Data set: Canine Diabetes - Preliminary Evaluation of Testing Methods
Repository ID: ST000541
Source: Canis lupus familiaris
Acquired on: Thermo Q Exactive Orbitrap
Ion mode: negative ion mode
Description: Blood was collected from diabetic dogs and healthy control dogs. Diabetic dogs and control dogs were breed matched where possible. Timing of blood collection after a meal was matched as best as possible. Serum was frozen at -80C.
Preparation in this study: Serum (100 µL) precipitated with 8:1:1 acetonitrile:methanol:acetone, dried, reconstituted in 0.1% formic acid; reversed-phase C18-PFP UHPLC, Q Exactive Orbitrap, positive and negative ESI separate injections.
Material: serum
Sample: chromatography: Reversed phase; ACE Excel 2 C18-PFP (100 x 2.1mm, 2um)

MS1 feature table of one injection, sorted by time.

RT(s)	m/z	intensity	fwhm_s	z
38	790.8449	4.9e5	2	1
38	825.8470	2.1e5	2	-
38	621.8841	1.6e5	2	-
38	755.8525	1.5e5	2	1
38	687.8615	1.3e5	2	-
38	994.8070	1.1e5	2	1
38	724.3663	1.0e5	1	-
38	961.8189	9.6e4	2	-
38	670.8504	9.5e4	2	-
38	765.8446	9.0e4	2	-
38	860.3416	8.0e4	2	-
38	722.8571	5.6e5	2	1
38	858.8322	3.6e5	2	1
38	655.8767	3.3e5	2	-
38	689.8721	3.1e5	2	-
38	757.8594	2.8e5	2	-
38	657.3861	1.8e5	2	-
38	658.8924	1.6e5	2	-
38	721.8552	1.5e5	2	-
38	653.8627	1.3e5	2	-
38	924.8083	1.1e5	2	-
38	758.3603	1.0e5	2	-
38	893.8347	1.6e5	2	-
38	963.3292	1.5e5	2	2
38	824.8402	8.0e4	2	-
38	733.3613	7.8e4	1	-
39	996.8227	3.6e5	2	-
39	834.8417	2.7e5	2	1
39	808.8345	2.5e5	2	1
39	826.3483	1.2e5	2	-
39	767.3535	8.7e4	1	2
39	935.8090	8.3e4	1	-
39	602.8476	8.0e4	2	-
39	928.3297	7.8e4	1	-
39	672.8594	4.2e5	2	1
39	962.8287	4.1e5	2	1
39	759.3682	4.0e5	2	1
39	793.3616	3.9e5	2	2
39	740.8472	3.7e5	2	1
39	827.3557	3.5e5	2	-
